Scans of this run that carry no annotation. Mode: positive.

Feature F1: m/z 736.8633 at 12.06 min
158.9642 : 403; 226.9508 : 999; 228.9606 : 264
294.9382 : 253; 362.9269 : 556; 430.9140 : 772
498.8988 : 542; 566.8799 : 233; 634.8723 : 329
702.8563 : 193

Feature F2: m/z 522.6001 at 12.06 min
182.1216 : 100; 226.9508 : 181; 249.9210 : 131
270.9763 : 100; 272.1635 : 123; 321.8554 : 121
337.1755 : 94; 419.2652 : 97; 454.2872 : 96
522.6027 : 999

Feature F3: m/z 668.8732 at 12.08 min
90.9709 : 99; 158.9640 : 146; 226.9499 : 999
362.9283 : 469; 400.9218 : 110; 430.9133 : 589
498.9067 : 206; 527.8777 : 102; 566.8898 : 278
634.8730 : 176

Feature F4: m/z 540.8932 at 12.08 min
173.0770 : 179; 197.9801 : 160; 200.9522 : 999
226.9530 : 471; 238.1188 : 152; 265.9659 : 482
266.9720 : 168; 295.9369 : 176; 336.9315 : 418
502.8726 : 173

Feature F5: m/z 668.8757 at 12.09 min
158.9626 : 236; 226.9507 : 999; 294.9395 : 213
362.9249 : 414; 430.9157 : 377; 431.9162 : 150
498.8946 : 199; 566.8805 : 383; 567.8981 : 129
634.8735 : 218

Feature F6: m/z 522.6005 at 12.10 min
158.9689 : 140; 175.9183 : 133; 184.8829 : 151
200.9561 : 164; 226.9449 : 319; 226.9496 : 217
291.1861 : 148; 331.3140 : 148; 357.1412 : 135
522.5936 : 999

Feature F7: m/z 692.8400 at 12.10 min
158.9631 : 481; 177.0896 : 134; 200.9532 : 245
216.9203 : 225; 226.9505 : 999; 274.1208 : 121
294.9371 : 150; 336.9232 : 139; 362.9282 : 390
502.8681 : 121

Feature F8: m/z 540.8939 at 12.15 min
123.0482 : 145; 129.9876 : 205; 131.9891 : 138
133.9835 : 131; 135.0051 : 138; 158.9653 : 227
197.9742 : 128; 200.9540 : 999; 226.9492 : 617
265.9651 : 158

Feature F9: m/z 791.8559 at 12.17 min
226.9537 : 999; 265.9644 : 293; 401.9417 : 148
431.9577 : 153; 472.9105 : 148; 540.9244 : 185
589.8527 : 150; 592.9258 : 153; 655.8072 : 148
748.9757 : 182

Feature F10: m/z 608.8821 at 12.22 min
200.9503 : 625; 201.9580 : 151; 226.9537 : 999
266.9760 : 190; 333.9467 : 179; 336.0558 : 223
336.9278 : 605; 401.9468 : 151; 404.9139 : 382
430.9095 : 195

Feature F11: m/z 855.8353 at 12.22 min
226.9499 : 999; 362.9265 : 300; 379.9153 : 263
430.9073 : 247; 446.8878 : 210; 447.9025 : 312
498.8910 : 306; 514.8726 : 241; 515.8848 : 263
636.8602 : 179

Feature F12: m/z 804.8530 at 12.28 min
158.9619 : 327; 226.9540 : 999; 227.9574 : 229
362.9315 : 465; 430.9179 : 732; 431.9156 : 292
498.9040 : 427; 634.8922 : 418; 702.8499 : 264
770.8568 : 371

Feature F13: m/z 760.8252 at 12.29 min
158.9653 : 574; 216.9259 : 323; 226.9554 : 999
270.0027 : 242; 294.9457 : 310; 336.9295 : 248
352.8940 : 230; 430.9187 : 630; 434.8960 : 282
445.2346 : 273

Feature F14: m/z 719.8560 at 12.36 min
158.9634 : 248; 226.9523 : 999; 242.9332 : 230
243.9400 : 228; 266.9684 : 160; 313.2779 : 145
336.9392 : 145; 362.9250 : 520; 404.9217 : 179
430.9221 : 230

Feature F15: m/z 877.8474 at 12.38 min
226.9524 : 999; 336.9328 : 396; 362.9246 : 393
401.9424 : 491; 404.9156 : 189; 430.9195 : 399
469.9224 : 367; 472.9055 : 255; 537.8961 : 268
540.9048 : 205

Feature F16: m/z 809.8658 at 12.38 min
150.1282 : 172; 226.9517 : 999; 265.9640 : 344
293.1415 : 145; 362.9277 : 234; 404.9221 : 207
437.1866 : 170; 447.9266 : 148; 549.1475 : 162
767.4714 : 185

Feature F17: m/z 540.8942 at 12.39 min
91.9841 : 151; 129.9892 : 154; 174.9368 : 173
200.9515 : 999; 226.9531 : 318; 230.9310 : 154
242.9198 : 157; 253.1464 : 154; 266.9744 : 157
294.9434 : 182

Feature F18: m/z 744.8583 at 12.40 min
158.9657 : 544; 226.9545 : 720; 336.9281 : 590
362.9291 : 356; 404.9105 : 400; 430.9135 : 522
433.2375 : 702; 469.9353 : 481; 472.9059 : 999
540.8999 : 310

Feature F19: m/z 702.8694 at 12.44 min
158.9652 : 145; 226.9518 : 999; 227.9549 : 45
270.9920 : 15; 294.9412 : 84; 362.9283 : 255
363.9350 : 29; 366.0144 : 14; 430.9148 : 141
498.8974 : 19

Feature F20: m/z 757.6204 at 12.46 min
226.9512 : 999; 265.9626 : 226; 294.9406 : 249
362.9262 : 593; 404.9147 : 261; 430.9015 : 251
434.2325 : 226; 445.2324 : 352; 540.8805 : 243
757.6151 : 611

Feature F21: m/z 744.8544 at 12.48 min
227.0149 : 999; 266.0356 : 505; 337.0181 : 697
363.0265 : 505; 382.9862 : 476; 431.0253 : 679
433.3510 : 470; 473.0265 : 674; 538.0665 : 755
609.0444 : 412

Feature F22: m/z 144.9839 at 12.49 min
103.9994 : 414; 105.9953 : 290; 122.0192 : 999
124.0182 : 292; 125.8594 : 52; 131.1187 : 46
132.0167 : 460; 132.1213 : 107; 133.0205 : 145
134.0175 : 220

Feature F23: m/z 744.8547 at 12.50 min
159.0353 : 500; 201.0411 : 483; 227.0517 : 999
295.0627 : 516; 402.1006 : 722; 405.0904 : 608
431.0994 : 532; 433.4234 : 483; 470.1250 : 885
541.1198 : 532

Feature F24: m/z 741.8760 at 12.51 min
201.0387 : 375; 227.0483 : 999; 266.0764 : 611
337.0764 : 365; 338.0874 : 246; 363.0844 : 310
363.0896 : 369; 402.1035 : 271; 405.0880 : 437
433.4140 : 721

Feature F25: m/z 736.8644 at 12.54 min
158.9638 : 348; 226.9504 : 999; 228.9593 : 147
362.9231 : 304; 430.9137 : 539; 498.8948 : 377
499.9034 : 168; 566.8859 : 210; 634.8774 : 161
702.8603 : 150

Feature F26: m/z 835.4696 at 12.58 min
158.9634 : 205; 226.9491 : 542; 294.9391 : 167
362.9247 : 770; 363.9357 : 142; 430.9148 : 999
498.8980 : 237; 566.8903 : 227; 767.4835 : 156
768.4829 : 115

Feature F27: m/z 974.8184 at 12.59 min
158.9645 : 319; 226.9494 : 680; 227.9585 : 172
362.9242 : 550; 430.9128 : 999; 498.8973 : 265
566.8824 : 960; 567.8867 : 170; 634.8704 : 498
702.8546 : 203

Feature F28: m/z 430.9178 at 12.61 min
90.9811 : 173; 151.1577 : 45; 158.9707 : 999
159.9757 : 84; 178.9278 : 60; 193.0968 : 47
226.9598 : 392; 227.9603 : 57; 311.3016 : 43
429.3497 : 55

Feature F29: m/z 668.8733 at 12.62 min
158.9726 : 193; 226.9630 : 999; 242.9511 : 96
362.9447 : 335; 430.9291 : 535; 498.9243 : 251
566.9070 : 319; 634.8950 : 113; 641.1757 : 91
667.1343 : 99

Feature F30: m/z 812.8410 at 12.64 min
150.1457 : 316; 226.9819 : 999; 310.9651 : 240
362.9780 : 354; 380.9680 : 212; 537.9889 : 228
540.9685 : 370; 566.9792 : 231; 608.9760 : 247
719.9502 : 234

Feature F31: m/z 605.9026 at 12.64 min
107.9674 : 189; 130.0043 : 335; 173.1081 : 219
198.0070 : 228; 200.9781 : 999; 226.9855 : 761
227.9868 : 195; 265.9976 : 585; 269.0458 : 216
298.9677 : 238

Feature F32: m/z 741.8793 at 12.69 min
176.0419 : 205; 200.9842 : 659; 226.9881 : 999
227.9958 : 224; 266.0012 : 493; 313.3241 : 325
336.9777 : 233; 362.9835 : 303; 404.9736 : 267
433.2966 : 650

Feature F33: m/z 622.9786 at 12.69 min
200.9827 : 178; 216.9597 : 191; 226.9857 : 999
336.9786 : 272; 352.9547 : 308; 363.9832 : 240
420.9532 : 269; 430.9802 : 285; 473.9984 : 237
605.9929 : 246

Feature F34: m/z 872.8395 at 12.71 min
226.9529 : 999; 227.9603 : 185; 362.9276 : 639
430.9142 : 462; 498.9046 : 436; 566.8973 : 253
567.8979 : 289; 634.8735 : 206; 702.8671 : 196
770.8459 : 246

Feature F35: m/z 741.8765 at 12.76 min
200.9579 : 254; 226.9571 : 999; 265.9648 : 585
268.9504 : 260; 336.9320 : 299; 404.9247 : 239
430.9289 : 316; 433.2338 : 281; 472.9134 : 325
498.9045 : 301

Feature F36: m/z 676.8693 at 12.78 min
200.9689 : 381; 226.9715 : 999; 242.9420 : 208
336.9521 : 197; 362.9560 : 418; 404.9431 : 616
430.9494 : 205; 447.9308 : 245; 472.9349 : 250
583.9116 : 314

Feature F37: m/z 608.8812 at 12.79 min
200.9663 : 398; 226.9681 : 534; 265.9836 : 193
271.0050 : 210; 336.9511 : 999; 362.9561 : 173
404.9445 : 359; 430.9481 : 294; 472.9408 : 228
515.9277 : 237

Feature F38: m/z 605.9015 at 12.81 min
174.9616 : 173; 197.9973 : 250; 199.0012 : 186
200.9763 : 999; 226.9798 : 566; 235.1583 : 186
265.9962 : 832; 294.9781 : 201; 336.9710 : 405
603.4834 : 241

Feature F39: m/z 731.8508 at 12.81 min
158.9820 : 161; 226.9768 : 999; 270.0238 : 186
362.9691 : 292; 430.9728 : 256; 459.9936 : 216
498.9702 : 204; 514.9390 : 161; 537.9622 : 222
624.9291 : 186

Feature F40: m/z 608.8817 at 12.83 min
158.9902 : 248; 200.9822 : 241; 226.9899 : 213
242.9622 : 190; 266.0089 : 387; 336.9908 : 999
404.9863 : 366; 430.9880 : 184; 447.9974 : 184
472.9839 : 172

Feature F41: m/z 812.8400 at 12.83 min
150.1537 : 243; 178.0213 : 254; 226.9946 : 999
362.9855 : 442; 378.9548 : 260; 405.0025 : 268
430.9897 : 260; 542.0233 : 254; 608.9918 : 277
702.9766 : 251

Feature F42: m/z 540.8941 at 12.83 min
87.0850 : 185; 158.9888 : 236; 198.9890 : 159
200.9872 : 999; 226.9923 : 441; 267.0015 : 174
268.9955 : 162; 271.0265 : 168; 347.1635 : 188
369.3037 : 159

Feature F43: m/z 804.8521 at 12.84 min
158.9986 : 390; 227.0048 : 999; 228.0027 : 313
295.0125 : 188; 363.0112 : 561; 431.0145 : 798
499.0158 : 172; 567.0162 : 290; 635.0155 : 206
771.0206 : 292

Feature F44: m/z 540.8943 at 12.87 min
130.0240 : 404; 199.0350 : 200; 201.0082 : 999
203.0538 : 181; 227.0190 : 723; 236.0841 : 181
259.1744 : 181; 335.1048 : 184; 336.0820 : 207
361.1750 : 184

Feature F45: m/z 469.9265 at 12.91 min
130.0075 : 999; 133.0044 : 180; 137.0973 : 222
198.0098 : 248; 200.9815 : 264; 226.9890 : 193
242.9623 : 173; 266.0039 : 261; 311.1462 : 163
383.2699 : 160

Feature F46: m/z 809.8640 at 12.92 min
150.1489 : 204; 226.9839 : 999; 294.9795 : 171
336.9758 : 447; 362.9770 : 358; 401.9896 : 201
430.9741 : 199; 469.9984 : 301; 472.9731 : 204
498.9713 : 224

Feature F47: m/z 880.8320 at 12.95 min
158.9930 : 389; 226.9885 : 999; 242.9627 : 384
362.9845 : 500; 430.9874 : 328; 498.9805 : 721
566.9916 : 365; 608.9833 : 611; 677.9908 : 351
741.9953 : 333

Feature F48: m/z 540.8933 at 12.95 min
130.0098 : 273; 158.9890 : 185; 198.0124 : 157
198.9937 : 162; 200.9857 : 999; 208.9906 : 173
226.9857 : 440; 242.9637 : 170; 266.0017 : 240
340.9842 : 144

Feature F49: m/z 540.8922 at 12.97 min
130.0046 : 168; 133.0107 : 214; 135.0210 : 285
158.9851 : 472; 173.1097 : 164; 200.9842 : 999
201.0168 : 168; 203.0197 : 168; 226.9866 : 419
271.0238 : 192

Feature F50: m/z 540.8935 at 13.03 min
106.9426 : 170; 129.9837 : 170; 158.9521 : 554
197.9650 : 147; 198.9588 : 183; 200.9397 : 999
226.9370 : 602; 242.9061 : 237; 267.9602 : 183
539.3176 : 189

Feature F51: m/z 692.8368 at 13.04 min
200.9395 : 348; 216.9116 : 317; 226.9383 : 999
294.9212 : 273; 336.9089 : 563; 352.8723 : 452
362.9097 : 405; 404.8980 : 240; 420.8549 : 263
430.8849 : 290

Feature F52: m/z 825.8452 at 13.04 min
158.9552 : 352; 226.9373 : 999; 362.9069 : 549
430.8892 : 580; 556.8139 : 212; 566.8718 : 250
608.8273 : 244; 624.8060 : 235; 692.7711 : 200
702.8122 : 225

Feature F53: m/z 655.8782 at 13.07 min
90.9609 : 339; 158.9369 : 253; 226.9097 : 999
270.9372 : 302; 294.8891 : 456; 336.8646 : 345
362.8569 : 379; 430.8356 : 410; 472.8182 : 537
566.7828 : 256

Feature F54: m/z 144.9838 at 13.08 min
103.9251 : 191; 105.9234 : 160; 121.9304 : 999
123.9287 : 441; 131.0216 : 150; 131.9233 : 291
133.9209 : 232; 134.8923 : 85

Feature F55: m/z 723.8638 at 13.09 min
158.9172 : 418; 226.8853 : 999; 294.8553 : 374
362.8167 : 299; 404.7887 : 204; 430.7916 : 357
472.7710 : 420; 540.7379 : 202; 566.7297 : 180
702.6562 : 168

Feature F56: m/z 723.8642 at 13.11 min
158.9172 : 695; 226.8841 : 999; 294.8392 : 223
336.8301 : 307; 362.8189 : 562; 404.7966 : 233
430.7903 : 592; 472.7688 : 266; 498.7530 : 399
608.7027 : 396

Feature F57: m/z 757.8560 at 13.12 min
158.9174 : 191; 226.8849 : 999; 265.8887 : 211
362.8177 : 307; 430.7964 : 332; 472.7608 : 170
473.7600 : 228; 540.7101 : 180; 556.6920 : 216
608.7175 : 226

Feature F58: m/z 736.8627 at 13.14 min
158.9369 : 341; 226.9117 : 999; 294.8888 : 155
362.8630 : 494; 430.8385 : 717; 432.8418 : 109
498.8119 : 284; 566.7917 : 223; 634.7644 : 296
702.7428 : 258

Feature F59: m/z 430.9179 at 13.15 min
78.0009 : 22; 90.9726 : 117; 158.9555 : 999
159.9609 : 37; 160.9572 : 36; 173.0626 : 16
226.9391 : 239; 227.9422 : 24; 229.2328 : 17
311.2723 : 29

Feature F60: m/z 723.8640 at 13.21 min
158.9656 : 417; 200.9540 : 169; 226.9550 : 999
336.9321 : 322; 362.9259 : 269; 430.9170 : 648
472.9079 : 274; 608.8779 : 298; 634.8727 : 214
676.8733 : 237

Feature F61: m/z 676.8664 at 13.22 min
158.9638 : 194; 200.9519 : 313; 226.9517 : 702
242.9258 : 190; 336.9259 : 999; 362.9238 : 453
404.9124 : 908; 430.9135 : 402; 446.8927 : 242
472.9015 : 510

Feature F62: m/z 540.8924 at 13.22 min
158.9641 : 335; 174.9406 : 103; 200.9528 : 999
201.9540 : 73; 220.9308 : 76; 226.9521 : 440
227.9531 : 108; 242.9343 : 84; 277.1825 : 70
400.0751 : 67

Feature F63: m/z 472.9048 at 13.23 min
106.9552 : 199; 135.0013 : 431; 158.9652 : 614
168.9967 : 160; 174.9547 : 219; 200.9535 : 999
226.9504 : 199; 270.9818 : 166; 285.1344 : 183
310.9327 : 307

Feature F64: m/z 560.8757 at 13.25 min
220.9290 : 63; 220.9599 : 534; 221.9567 : 75
226.9765 : 144; 249.9604 : 60; 288.9543 : 999
289.9589 : 59; 356.9605 : 57; 362.9696 : 57
425.0111 : 66

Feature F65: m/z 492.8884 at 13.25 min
158.9830 : 160; 162.9644 : 59; 220.9612 : 999
221.9418 : 68; 221.9630 : 243; 280.9240 : 61
288.9530 : 540; 289.0547 : 67; 289.9492 : 72
310.9547 : 69

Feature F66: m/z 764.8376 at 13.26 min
158.9798 : 164; 226.9753 : 495; 288.9532 : 999
290.9562 : 180; 294.9625 : 262; 356.9506 : 629
362.9816 : 183; 378.9467 : 164; 424.9433 : 525
430.9519 : 146

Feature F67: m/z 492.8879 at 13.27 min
90.9864 : 114; 152.9799 : 78; 158.9850 : 362
220.9598 : 999; 221.9585 : 130; 222.9641 : 79
288.9536 : 427; 290.9565 : 116; 362.9381 : 77
491.3544 : 96

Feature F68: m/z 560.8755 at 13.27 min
158.9835 : 235; 194.9487 : 68; 220.9615 : 617
226.9768 : 126; 288.9543 : 999; 289.9579 : 134
290.9696 : 75; 350.9346 : 93; 418.9220 : 90
498.3229 : 75

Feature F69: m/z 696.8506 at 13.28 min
158.9820 : 300; 220.9585 : 240; 226.9799 : 219
227.9810 : 167; 242.9486 : 136; 288.9554 : 999
289.9583 : 184; 356.9498 : 146; 424.9493 : 238
534.9046 : 135

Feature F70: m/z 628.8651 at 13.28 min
220.9579 : 207; 226.9796 : 148; 288.9549 : 999
292.9493 : 102; 350.9267 : 127; 356.9496 : 123
424.9449 : 122; 486.9204 : 166; 487.9237 : 144
490.9133 : 114

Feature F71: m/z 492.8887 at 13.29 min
158.9636 : 227; 188.9181 : 161; 220.9362 : 999
232.9281 : 161; 262.9326 : 153; 274.9113 : 146
288.9236 : 396; 350.8902 : 146; 444.8427 : 194
460.8933 : 161

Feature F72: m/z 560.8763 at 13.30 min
158.9620 : 225; 204.9583 : 111; 220.9348 : 472
226.9526 : 204; 238.9472 : 114; 288.9238 : 999
300.9174 : 126; 350.8985 : 123; 418.8833 : 114
422.8357 : 112

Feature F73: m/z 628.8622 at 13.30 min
220.9348 : 461; 226.9518 : 272; 288.9222 : 999
290.9287 : 190; 300.9167 : 195; 348.9255 : 184
356.9176 : 360; 424.8926 : 159; 494.8213 : 159
626.8020 : 241

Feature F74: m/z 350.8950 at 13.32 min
101.9498 : 202; 186.9243 : 243; 196.9432 : 175
209.9539 : 161; 214.9167 : 243; 215.9275 : 212
226.1226 : 222; 238.9556 : 154; 297.8890 : 209
349.1863 : 999

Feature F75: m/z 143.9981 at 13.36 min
97.9688 : 167; 97.9906 : 271; 103.9553 : 999
104.0084 : 297; 116.9683 : 165; 118.9373 : 179
121.9666 : 396; 122.0196 : 517; 124.0172 : 144
131.9619 : 904

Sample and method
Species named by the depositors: Scleractinia
Mass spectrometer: maXis
Study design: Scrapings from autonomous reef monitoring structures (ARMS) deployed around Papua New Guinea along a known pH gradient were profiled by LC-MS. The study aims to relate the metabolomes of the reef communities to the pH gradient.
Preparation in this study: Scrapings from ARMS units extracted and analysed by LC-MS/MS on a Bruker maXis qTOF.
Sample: setting: coral reef with pH gradient, Papua New Guinea; material: ARMS unit scrapings; method: maXis qTOF LC-MS
Dataset: Papua New Guinea pH gradient ARMS
